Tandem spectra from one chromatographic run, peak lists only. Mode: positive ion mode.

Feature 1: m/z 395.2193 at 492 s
189.0031 100
174.9917 85
173.0120 56
199.0246 36
181.0525 32
145.0143 30
148.9627 29
170.9937 28
176.9856 28
116.9842 26
167.0373 24
131.0008 23
177.0016 23
184.9854 20

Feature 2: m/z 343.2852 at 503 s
184.0722 100
262.2521 34
125.0002 18
264.2658 14
185.0750 10
236.2354 8
86.0979 5
166.0595 4
82.0632 4

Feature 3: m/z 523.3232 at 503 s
523.3220 100
184.0732 74
521.3043 14
467.2625 7
104.1075 6
124.9999 5
185.0771 5
393.1909 5

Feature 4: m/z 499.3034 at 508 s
499.3004 100
184.0714 20
262.2523 12
104.1096 10
264.2680 9
497.2843 9
179.0336 9
185.0736 8
443.2342 7
191.1268 6
105.0701 5
217.1254 5
266.9889 5

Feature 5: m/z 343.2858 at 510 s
184.0724 100
264.2668 43
236.2362 29
124.9969 19
86.0969 15
263.2567 14
185.0751 14
265.2722 12
262.2494 10
95.0699 6
82.0665 5

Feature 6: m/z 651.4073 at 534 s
651.4075 100
184.0736 54
185.0754 8
649.3811 7
595.3397 7
596.3466 5
521.2680 3
124.9965 2
186.0788 2

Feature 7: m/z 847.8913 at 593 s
184.0727 100
147.0473 28
847.8918 13
191.0728 12
148.0478 10
133.0835 10
195.0468 10
525.2842 8
355.0667 7
225.0452 7
149.0437 7
185.0759 7
234.1187 7
613.3326 5

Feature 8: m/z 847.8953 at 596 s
184.0733 100
133.0872 15
147.0470 15
847.8882 14
191.0750 9
177.1125 7
570.3217 6
225.0455 6
299.0602 6
146.9843 6
221.1387 5
569.3243 5
205.0437 5
167.0546 5

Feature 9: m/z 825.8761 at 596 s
184.0737 100
825.8801 21
133.0873 15
147.0486 13
191.0742 10
185.0766 8
166.0902 6
145.0675 5
210.1171 5
177.1124 5

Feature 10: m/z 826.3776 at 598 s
184.0747 100
147.0488 16
177.1119 10
133.0852 9
826.3660 7
481.2518 6
185.0710 6
526.2778 5
186.0754 5
613.3308 5
569.3094 5
144.0751 4
189.0879 4

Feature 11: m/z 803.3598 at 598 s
184.0735 100
146.9821 37
621.4825 31
745.4763 25
622.4837 10
185.0758 10
599.5016 9
746.4827 6
239.0860 5
145.0664 5
133.0834 5
189.0969 5
478.3263 4
163.1405 4

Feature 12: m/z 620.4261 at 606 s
540.0048 100
477.9888 45
558.0150 31
455.9836 20
393.9665 19
475.9977 19
415.9698 14
413.9722 12
331.9574 9
540.9984 9
351.9557 8
457.9805 8
395.9665 6
353.9466 6

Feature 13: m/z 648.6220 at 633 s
264.2681 100
265.2709 19
282.2799 17
252.2695 11
283.2804 9
253.2720 5

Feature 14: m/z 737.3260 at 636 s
184.0735 100
164.0070 16
185.0745 9
120.9697 5
575.5070 5

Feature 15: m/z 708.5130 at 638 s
551.3288 100
495.2641 96
607.3926 79
552.3305 46
608.3934 40
663.4468 36
496.2672 32
664.4584 31
439.2042 25
639.5071 14
607.3098 11
665.4580 9
184.0772 7
609.3992 7

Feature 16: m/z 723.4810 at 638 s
685.4338 100
607.3881 45
551.3266 38
495.2640 35
552.3291 20
663.4544 20
686.4443 18
496.2653 15
608.3900 14
439.1958 11
664.4614 10
440.2079 7
609.3958 5
551.2707 4

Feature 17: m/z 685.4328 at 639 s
685.4332 100
497.2668 1

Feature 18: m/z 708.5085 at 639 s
495.2635 100
607.3882 98
551.3270 85
663.4484 34
608.3887 31
552.3274 26
496.2676 24
439.1994 17
664.4545 15
607.3222 9
440.1962 6
608.3445 6
665.4548 6
609.3922 5

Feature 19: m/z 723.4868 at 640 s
685.4341 100
495.2652 63
551.3281 60
607.3906 43
552.3332 26
663.4529 23
686.4393 21
496.2668 21
608.3911 18
439.2011 11
664.4580 9
685.3398 5
553.3371 5

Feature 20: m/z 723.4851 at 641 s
685.4324 100
551.3253 55
495.2641 50
607.3899 42
686.4359 25
608.3931 22
663.4523 22
552.3312 19
496.2661 17
439.2026 11
664.4557 10

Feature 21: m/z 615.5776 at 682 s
615.5757 100
615.4255 5

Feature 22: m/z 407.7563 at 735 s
184.0730 100
163.0161 76
124.9991 70
355.1929 62
335.1641 59
337.1884 45
333.1485 39
331.2166 35
313.2060 34
214.9445 25
256.0009 23
181.0245 21
356.1938 20
189.0064 19

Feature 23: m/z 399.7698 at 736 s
339.2188 100
184.0740 36
357.2280 25
133.9709 24
115.9614 24
340.2233 23
331.2180 23
163.0149 22
321.2125 22
313.2066 15
125.0004 13
317.1781 11
373.9634 8
216.9812 8

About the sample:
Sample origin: Homo sapiens
Mass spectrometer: maXis
Sample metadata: material: plasma
Study: S aureus infection biomarkers
MassIVE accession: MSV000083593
